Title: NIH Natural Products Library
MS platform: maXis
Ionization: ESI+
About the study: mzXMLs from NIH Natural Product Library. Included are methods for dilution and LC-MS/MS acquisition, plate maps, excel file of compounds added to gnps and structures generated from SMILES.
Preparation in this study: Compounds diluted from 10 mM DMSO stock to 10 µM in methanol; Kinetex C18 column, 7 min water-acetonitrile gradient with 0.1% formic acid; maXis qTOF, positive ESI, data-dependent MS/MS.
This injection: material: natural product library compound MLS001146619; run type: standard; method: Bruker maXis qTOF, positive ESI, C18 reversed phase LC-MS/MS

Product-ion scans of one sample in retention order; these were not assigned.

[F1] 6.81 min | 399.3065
# ProductMz,Relative intensity
97.065,127
119.057,159
175.009,127
194.078,39
217.103,275
248.958,109
258.024,120
283.251,141
301.153,117
329.036,134
335.239,134
372.952,184
395.202,74
399.307,999

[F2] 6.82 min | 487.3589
# ProductMz,Relative intensity
157.085,60
159.122,50
206.993,69
222.781,49
253.143,72
280.876,79
300.884,67
316.146,50
319.193,57
324.693,79
339.362,60
342.224,77
383.188,55
391.200,50
395.254,54
409.760,64
438.290,57
440.422,87
440.848,75
469.425,50
485.310,54
487.357,999

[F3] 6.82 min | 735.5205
# ProductMz,Relative intensity
107.968,212
120.987,315
184.889,163
226.956,244
238.872,174
243.950,212
246.234,174
258.911,163
267.874,179
283.926,233
295.153,185
326.176,223
372.164,174
385.179,228
443.820,293
446.793,239
459.188,168
465.801,174
559.161,217
679.391,185
698.164,364
735.511,999

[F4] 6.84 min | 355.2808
# ProductMz,Relative intensity
105.033,441
139.899,378
142.078,297
145.037,333
173.027,297
219.018,477
221.855,333
239.158,432
312.301,396
339.340,342
340.159,351
353.360,180
355.278,999

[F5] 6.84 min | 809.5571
# ProductMz,Relative intensity
158.967,173
184.884,131
263.010,184
264.086,154
273.178,154
284.088,101
320.985,101
335.859,105
366.904,176
385.178,143
404.748,113
418.298,113
448.377,120
454.166,101
472.168,116
547.761,143
553.445,165
578.271,259
713.122,165
759.987,113
806.515,131
809.555,999

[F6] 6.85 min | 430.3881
# ProductMz,Relative intensity
98.111,591
161.962,526
170.024,419
186.207,462
228.170,354
259.863,365
266.086,365
293.865,473
300.691,419
309.294,387
311.303,999
312.301,365
313.177,247
325.343,333
343.220,258
387.184,419
406.175,258
416.192,462
427.293,269
428.281,462

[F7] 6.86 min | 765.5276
# ProductMz,Relative intensity
107.965,58
158.969,51
175.082,51
207.185,64
242.919,61
243.943,64
252.982,59
318.852,58
357.920,51
378.848,54
409.132,51
416.890,70
449.182,58
478.324,53
483.820,51
527.524,53
544.379,64
549.812,51
562.395,57
747.543,50
763.743,53
765.528,999

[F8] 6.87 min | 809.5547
# ProductMz,Relative intensity
107.968,392
242.925,327
264.882,476
288.806,373
325.217,430
334.838,364
336.851,308
381.292,299
385.165,850
395.871,439
421.266,345
453.162,308
454.212,364
506.172,486
527.794,299
548.282,514
558.094,401
581.669,373
605.898,439
722.480,299
775.421,364
809.555,999

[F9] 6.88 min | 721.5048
# ProductMz,Relative intensity
158.962,42
192.968,43
212.096,42
261.071,47
269.842,42
298.101,46
310.239,50
383.172,43
385.174,73
393.053,43
409.141,45
413.913,48
477.076,53
489.384,42
501.201,42
525.283,48
649.438,47
688.684,48
690.754,63
692.649,46
718.500,44
721.508,999

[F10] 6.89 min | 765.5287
# ProductMz,Relative intensity
128.949,150
193.122,190
252.877,162
262.252,158
273.181,186
300.201,162
340.169,154
386.183,178
419.316,158
425.218,158
431.277,154
478.477,154
482.854,166
493.019,170
536.933,154
570.301,142
649.114,142
692.267,162
724.981,162
730.985,142
742.508,154
765.528,999

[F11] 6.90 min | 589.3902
# ProductMz,Relative intensity
109.102,680
156.945,472
182.887,583
189.089,361
199.076,597
227.092,541
228.263,513
251.159,416
252.877,652
271.158,375
273.177,444
310.356,444
360.769,569
362.165,500
371.167,430
385.174,513
390.300,555
544.301,513
546.127,416
548.078,569
587.540,389
589.391,999

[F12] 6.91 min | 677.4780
# ProductMz,Relative intensity
107.957,31
133.982,34
147.005,31
155.143,37
184.876,37
184.895,34
207.028,42
226.954,53
240.922,47
281.855,34
300.847,32
341.294,40
374.438,36
385.206,35
402.174,33
409.150,32
494.939,34
557.235,32
587.411,39
642.938,52
671.417,42
677.481,999

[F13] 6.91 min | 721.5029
# ProductMz,Relative intensity
112.053,47
127.107,44
169.057,45
173.076,46
184.895,66
286.842,52
306.897,44
328.153,40
366.112,40
371.167,78
385.288,39
405.181,43
411.201,38
495.373,39
497.928,40
507.285,45
522.887,56
550.766,46
601.454,40
637.564,38
699.187,50
721.509,999

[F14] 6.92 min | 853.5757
# ProductMz,Relative intensity
129.982,359
139.072,259
150.166,237
158.964,288
226.945,244
234.939,359
243.938,467
308.018,302
317.216,251
336.834,244
365.891,331
377.173,266
392.186,316
410.906,244
448.188,302
537.894,302
698.719,266
754.784,251
759.675,302
780.825,251
807.969,251
853.585,999

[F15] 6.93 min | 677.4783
# ProductMz,Relative intensity
111.115,26
121.057,29
167.109,27
200.099,26
207.914,27
250.245,31
266.921,28
269.133,26
325.853,27
328.239,32
371.164,41
409.193,28
463.250,31
481.257,34
482.264,37
559.412,26
603.104,27
604.415,26
673.714,26
675.269,26
675.368,42
677.482,999

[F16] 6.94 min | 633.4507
# ProductMz,Relative intensity
173.076,55
179.108,42
186.881,46
288.996,36
301.122,52
346.806,63
365.137,37
421.700,39
437.233,40
459.274,50
480.181,51
536.329,51
546.392,39
554.864,45
556.544,45
563.132,64
565.151,49
598.402,42
619.006,43
631.487,50
631.717,46
633.457,999

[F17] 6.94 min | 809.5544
# ProductMz,Relative intensity
269.947,387
295.085,274
302.887,281
309.126,274
316.023,295
316.320,281
352.855,295
359.224,302
406.962,225
409.153,295
411.172,253
431.756,302
499.341,260
518.037,373
521.154,225
522.372,232
561.320,225
675.487,232
712.432,274
794.487,274
807.476,225
809.558,999

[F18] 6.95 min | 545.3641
# ProductMz,Relative intensity
101.013,424
107.966,515
111.042,560
121.066,741
123.111,818
140.140,545
156.139,590
181.088,666
262.188,560
294.941,515
311.299,772
342.122,454
358.090,863
371.198,620
373.267,500
384.178,560
385.186,590
473.462,590
486.390,560
505.327,469
510.351,545
545.369,999

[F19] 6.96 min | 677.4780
# ProductMz,Relative intensity
120.985,128
132.987,134
156.948,118
184.889,128
226.954,140
251.124,125
252.878,118
277.149,112
283.266,149
287.871,121
290.871,121
324.102,140
344.811,137
351.891,121
399.210,121
449.191,128
481.268,210
611.807,121
629.443,131
642.433,125
674.835,140
677.482,999

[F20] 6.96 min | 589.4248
# ProductMz,Relative intensity
125.952,57
133.086,79
156.956,60
193.136,63
219.900,52
226.022,63
281.287,55
303.153,52
311.246,58
313.857,69
346.795,57
372.149,63
374.303,67
380.912,60
394.373,57
407.809,61
464.424,63
473.328,76
547.747,76
563.893,55
565.293,55
589.430,999

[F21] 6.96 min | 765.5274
# ProductMz,Relative intensity
129.986,829
238.992,616
301.140,680
309.108,616
339.993,723
364.400,616
401.184,787
407.203,829
422.325,638
451.223,999
480.290,701
492.047,829
548.138,595
556.995,638
600.727,701
610.080,787
663.708,765
687.693,616
738.630,680
753.805,701
757.662,765
762.266,680

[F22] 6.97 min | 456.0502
# ProductMz,Relative intensity
105.031,408
109.065,217
110.945,348
135.179,96
153.050,252
165.053,999
165.131,313
166.058,348
184.892,295
190.924,313
238.903,356
311.299,252
312.948,382
319.158,235
351.130,339
375.127,426
389.318,243
413.249,148
421.242,295
454.297,304

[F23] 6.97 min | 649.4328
# ProductMz,Relative intensity
145.116,740
147.120,839
182.970,819
226.954,979
233.072,740
245.108,999
252.871,740
260.052,939
270.991,839
284.292,859
308.898,720
321.242,879
365.031,780
371.198,839
390.170,720
394.230,999
401.256,979
415.218,760
420.736,819
489.283,819
534.869,839
647.500,780

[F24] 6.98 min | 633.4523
# ProductMz,Relative intensity
143.019,83
172.036,92
178.146,83
219.172,61
226.975,65
249.182,75
290.854,96
381.173,96
382.799,77
396.712,75
432.162,65
438.241,135
443.326,77
461.170,86
491.972,96
498.314,85
587.430,81
590.246,85
599.401,73
631.102,63
631.417,63
633.453,999

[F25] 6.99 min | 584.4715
# ProductMz,Relative intensity
133.086,406
148.013,749
165.123,500
175.085,765
208.112,359
224.875,578
225.108,531
268.116,500
282.282,531
311.289,656
317.911,578
326.302,780
346.932,609
361.170,515
371.209,515
386.171,546
393.211,640
456.361,546
510.293,562
581.360,999
581.953,468
582.879,562

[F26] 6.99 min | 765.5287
# ProductMz,Relative intensity
107.970,247
175.040,285
185.895,220
240.993,290
253.099,188
269.163,215
282.955,183
326.975,156
331.982,333
354.154,188
358.794,188
374.310,210
410.785,188
422.837,188
472.700,193
519.429,193
585.781,183
618.986,188
630.328,183
646.475,263
763.250,177
765.529,999

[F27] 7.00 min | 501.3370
# ProductMz,Relative intensity
119.079,240
128.954,188
145.904,253
149.022,298
158.962,292
184.891,311
226.954,311
227.950,285
243.931,208
252.881,117
265.090,201
331.167,331
415.210,279
415.486,117
425.867,117
433.176,240
457.357,182
463.190,208
499.225,253
501.342,999

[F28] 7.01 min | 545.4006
# ProductMz,Relative intensity
124.094,38
140.146,38
185.898,32
269.866,31
279.790,26
323.107,29
332.933,30
349.176,36
350.206,29
375.197,31
383.111,38
383.255,34
402.274,25
411.124,31
416.091,28
455.308,26
456.132,31
460.508,39
487.898,31
509.920,29
543.263,46
545.401,999

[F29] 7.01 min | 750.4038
# ProductMz,Relative intensity
388.722,79
461.812,85
487.195,138
509.183,82
521.207,85
573.224,76
632.419,144
639.712,80
653.296,147
653.335,175
656.368,73
675.632,95
693.345,234
694.358,205
695.350,203
697.360,89
709.381,999
710.388,484
711.380,822
712.384,278
713.346,101
713.382,186

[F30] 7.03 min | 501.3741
# ProductMz,Relative intensity
157.013,43
158.107,46
184.890,35
199.093,38
225.153,38
277.209,24
300.201,45
301.970,21
317.135,24
389.275,34
421.872,30
439.141,34
463.280,22
464.244,32
468.086,45
470.816,26
486.320,43
491.513,29
497.000,24
497.346,30
499.341,26
501.378,999

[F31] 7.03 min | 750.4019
# ProductMz,Relative intensity
208.900,57
330.327,54
333.081,67
433.127,53
442.288,53
466.159,53
573.233,54
631.424,100
632.444,71
653.324,85
655.308,67
678.475,68
693.346,182
694.347,121
695.343,91
696.351,60
707.749,54
709.381,999
710.390,495
711.380,546
712.382,230
713.383,68

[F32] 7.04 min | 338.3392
# ProductMz,Relative intensity
100.075,545
111.120,999
133.079,726
135.008,654
198.097,599
245.208,509
291.815,708
321.135,745

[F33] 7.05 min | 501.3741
# ProductMz,Relative intensity
141.053,37
149.027,25
162.043,31
184.895,38
203.067,32
231.053,30
243.963,32
301.150,27
304.326,30
305.154,65
306.154,52
311.222,40
322.928,28
341.938,37
397.168,37
401.217,30
434.847,33
447.792,41
463.190,36
487.976,27
499.357,27
501.375,999

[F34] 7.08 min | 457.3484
# ProductMz,Relative intensity
129.053,59
129.982,50
149.136,57
165.059,89
171.063,69
172.914,51
193.137,61
226.055,43
245.102,56
251.222,63
252.128,47
261.125,76
275.145,47
318.110,49
318.313,61
366.416,44
389.963,48
395.469,43
432.017,58
444.992,47
455.801,47
457.351,999

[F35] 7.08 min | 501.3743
# ProductMz,Relative intensity
187.126,80
207.957,46
247.917,69
283.253,98
338.894,103
358.848,82
376.791,89
401.205,91
403.324,94
416.103,85
418.123,11
444.329,69
468.319,75
499.301,25
501.379,999

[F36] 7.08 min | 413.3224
# ProductMz,Relative intensity
128.144,55
136.065,45
182.099,49
208.184,52
210.904,51
216.959,42
217.111,107
238.156,72
253.191,45
268.064,10
294.159,44
300.098,63
326.133,52
349.186,44
411.807,27
413.323,999

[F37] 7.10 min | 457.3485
# ProductMz,Relative intensity
174.086,99
182.903,107
203.050,112
252.865,117
288.131,146
303.837,99
310.777,91
313.195,101
319.137,67
325.279,99
343.040,93
363.367,77
371.160,96
376.316,123
391.174,93
412.203,101
415.154,64
418.694,37
455.423,117
455.822,45
457.353,999

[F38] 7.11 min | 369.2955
# ProductMz,Relative intensity
97.097,203
125.058,351
177.093,307
185.882,274
217.093,214
271.087,132
283.273,170
325.157,181
369.296,999

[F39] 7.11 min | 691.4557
# ProductMz,Relative intensity
129.985,200
162.124,234
226.951,253
287.969,156
288.199,185
311.303,229
354.270,166
364.161,156
369.199,244
415.263,190
421.807,219
425.124,161
439.222,224
464.198,205
470.704,185
530.016,214
574.111,180
631.373,175
650.378,195
689.490,205
689.537,205
691.465,999

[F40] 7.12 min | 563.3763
# ProductMz,Relative intensity
146.113,310
226.948,304
227.137,205
242.981,292
264.889,211
266.236,261
310.002,298
337.214,254
370.968,174
421.807,124
447.279,174
448.239,242
460.833,211
479.332,211
506.819,217
521.932,223
560.389,273
560.506,199
561.397,682
561.472,93
561.868,248
563.383,999

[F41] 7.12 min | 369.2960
# ProductMz,Relative intensity
175.078,194
201.171,335
210.000,375
211.089,174
282.283,228
324.324,248
328.875,161
354.015,94
369.294,999

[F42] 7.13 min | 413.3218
# ProductMz,Relative intensity
133.066,113
134.034,93
156.039,154
162.901,47
200.860,67
209.081,96
253.172,82
277.213,11
283.250,73
311.851,62
336.005,87
355.147,89
367.206,91
370.087,109
371.160,56
378.431,51
389.063,56
391.678,29
396.937,11
411.322,24
413.321,999

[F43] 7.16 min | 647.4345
# ProductMz,Relative intensity
118.127,454
147.113,409
149.022,420
164.929,749
184.884,511
193.090,579
226.952,522
272.912,409
320.868,454
347.169,534
359.214,375
371.160,488
386.179,409
400.141,500
421.243,431
441.292,670
446.353,454
490.367,352
522.791,568
601.447,375
626.337,454
647.433,999

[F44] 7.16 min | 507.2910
# ProductMz,Relative intensity
100.963,349
129.984,302
133.070,380
161.100,318
179.074,310
180.074,201
184.903,410
260.110,302
274.120,217
296.290,178
318.018,240
331.165,302
371.155,318
399.130,287
447.277,325
449.272,302
504.321,364
504.380,333
504.612,325
504.680,225
505.329,999
505.458,271

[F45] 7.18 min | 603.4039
# ProductMz,Relative intensity
107.964,836
158.964,795
198.868,857
230.932,713
231.005,857
265.966,795
286.145,326
287.746,571
309.031,428
315.132,999
343.902,795
351.977,632
403.296,612
411.237,489
435.815,612
444.878,449
541.347,489
557.385,734
589.342,592
598.475,408
600.380,755
601.469,367

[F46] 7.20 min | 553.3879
# ProductMz,Relative intensity
117.106,207
166.086,267
184.895,147
185.927,184
219.012,166
227.920,157
244.836,170
263.200,198
285.283,198
298.771,180
302.865,175
313.180,999
314.181,272
325.080,189
347.295,170
366.236,170
419.165,244
420.192,161
457.003,175
482.285,212
550.619,184
551.101,147

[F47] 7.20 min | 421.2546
# ProductMz,Relative intensity
107.047,633
115.852,450
125.059,350
125.100,275
135.045,316
140.014,350
152.910,291
153.051,999
155.066,308
171.066,333
173.026,408
191.070,275
202.890,383
219.030,416
231.028,308
250.188,366
258.818,366
309.134,325
361.236,325
376.319,341
409.160,266
419.307,350

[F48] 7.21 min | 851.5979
# ProductMz,Relative intensity
158.964,291
165.059,345
226.959,280
234.886,208
242.931,327
265.968,315
301.215,262
309.983,238
314.845,256
369.301,250
401.842,244
422.268,220
447.901,214
466.708,297
537.380,380
553.378,226
554.498,268
689.525,214
718.270,220
771.480,363
803.380,244
851.608,999

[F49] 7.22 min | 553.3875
# ProductMz,Relative intensity
158.967,304
184.887,258
185.887,265
251.004,265
260.846,291
263.202,271
291.112,304
298.347,337
307.180,324
312.181,483
313.175,999
313.230,304
314.177,370
315.190,370
346.795,311
407.223,271
485.228,258
519.833,265
530.331,258
551.359,265
551.560,258
553.389,370

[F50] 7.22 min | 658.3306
# ProductMz,Relative intensity
95.023,42
95.939,32
102.076,38
111.015,33
122.029,34
126.867,36
130.827,35
155.118,39
161.108,32
164.817,33
165.013,33
165.054,999
166.058,155
167.078,47
184.892,31
186.098,34
188.117,131
237.049,44
270.238,32
285.266,32
385.135,35
495.258,49

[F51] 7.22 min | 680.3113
# ProductMz,Relative intensity
121.142,212
133.981,236
144.071,188
147.055,212
147.812,193
165.052,811
166.068,261
172.114,193
210.100,251
252.998,357
275.000,203
353.270,251
371.167,193
388.855,203
447.906,203
493.204,999
493.939,198
494.211,391
495.213,188
677.463,285
677.481,333
680.321,309

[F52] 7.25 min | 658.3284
# ProductMz,Relative intensity
122.031,205
137.063,243
163.119,266
165.054,999
169.044,205
188.113,196
236.978,201
254.222,182
267.973,261
279.165,215
302.215,196
332.178,159
335.221,219
346.251,224
366.249,159
385.245,196
507.281,168
509.287,168
518.373,196
524.299,196
528.285,177
591.756,205

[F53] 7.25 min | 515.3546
# ProductMz,Relative intensity
139.093,151
173.155,192
195.108,143
199.174,143
205.011,115
229.061,184
265.168,176
285.072,160
346.888,139
350.836,147
461.153,156
464.549,123
471.136,61
481.343,57
486.791,53
515.355,999

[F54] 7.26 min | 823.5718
# ProductMz,Relative intensity
120.980,229
156.933,242
222.915,313
226.963,242
236.231,274
261.084,248
266.973,274
279.086,261
315.196,229
373.891,320
375.309,248
383.279,346
411.157,307
464.189,248
470.829,255
523.238,242
524.819,235
553.396,274
747.426,235
748.542,261
821.924,444
823.574,999

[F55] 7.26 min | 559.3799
# ProductMz,Relative intensity
152.025,250
160.164,440
199.172,420
200.869,320
250.182,360
270.134,50
282.072,310
301.175,400
307.194,519
316.189,370
323.132,230
331.011,350
367.316,390
437.296,270
440.824,200
485.334,320
523.830,480
540.894,170
553.226,240
557.456,350
557.814,380
559.387,999

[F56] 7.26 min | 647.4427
# ProductMz,Relative intensity
129.980,244
158.962,250
166.089,302
175.958,244
223.106,232
235.042,314
235.067,401
244.062,221
247.889,203
291.122,273
335.217,999
336.218,447
337.221,244
339.165,250
341.361,232
347.186,215
393.765,209
427.854,244
441.286,232
488.329,226
519.325,209
644.388,215

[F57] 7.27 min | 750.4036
# ProductMz,Relative intensity
147.118,56
353.083,38
447.143,42
449.152,52
487.174,45
489.173,55
521.221,40
631.429,94
639.295,39
653.314,79
654.328,52
677.290,60
693.346,181
694.347,136
695.359,80
696.348,38
697.348,40
709.380,999
710.384,792
711.376,563
712.378,162
713.387,87

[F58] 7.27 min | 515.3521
# ProductMz,Relative intensity
158.969,299
214.774,75
226.960,82
248.008,34
280.003,177
305.198,510
313.177,204
320.236,360
342.258,360
342.781,163
343.282,251
357.352,204
381.203,299
391.047,197
395.294,156
434.775,129
448.158,279
473.700,190
486.240,217
497.328,54
513.394,204
515.355,999

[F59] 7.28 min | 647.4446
# ProductMz,Relative intensity
106.946,365
158.969,398
206.942,440
222.778,483
223.087,569
226.957,817
236.062,398
278.832,398
291.116,462
291.240,398
335.214,999
336.224,505
347.187,387
348.163,408
368.147,408
378.244,505
421.254,505
430.855,473
461.926,387
497.323,419
501.322,462
645.488,451

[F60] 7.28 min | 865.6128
# ProductMz,Relative intensity
145.961,187
226.939,202
244.849,202
252.877,217
286.828,187
294.944,177
313.184,510
336.172,293
371.163,197
388.858,373
492.731,177
522.130,212
530.826,192
542.101,207
553.254,439
553.294,197
553.387,999
554.395,409
555.392,202
569.236,207
749.379,177
807.973,192

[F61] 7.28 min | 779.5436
# ProductMz,Relative intensity
135.082,166
175.960,243
253.153,205
273.125,190
335.221,176
336.213,157
342.862,219
344.796,224
362.244,195
369.883,162
400.220,185
423.070,209
467.117,233
474.289,157
516.855,176
533.070,157
538.133,166
635.424,162
712.171,171
729.871,166
777.557,171
779.545,999

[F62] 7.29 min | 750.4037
# ProductMz,Relative intensity
333.067,30
387.208,42
399.216,25
441.296,64
447.149,23
449.145,25
487.179,31
521.210,27
631.434,37
653.323,80
654.320,70
655.325,42
693.350,334
694.352,110
695.349,134
696.354,53
697.362,35
709.379,999
710.384,476
711.378,514
712.381,218
713.387,38

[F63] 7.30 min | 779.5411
# ProductMz,Relative intensity
128.947,607
158.964,594
207.839,519
226.949,999
257.152,569
290.256,443
315.177,430
323.937,519
346.024,557
349.208,468
371.178,506
373.163,607
399.201,443
442.258,519
473.969,632
492.051,531
519.061,569
540.902,519
704.627,557
714.015,455
739.793,531
776.575,480
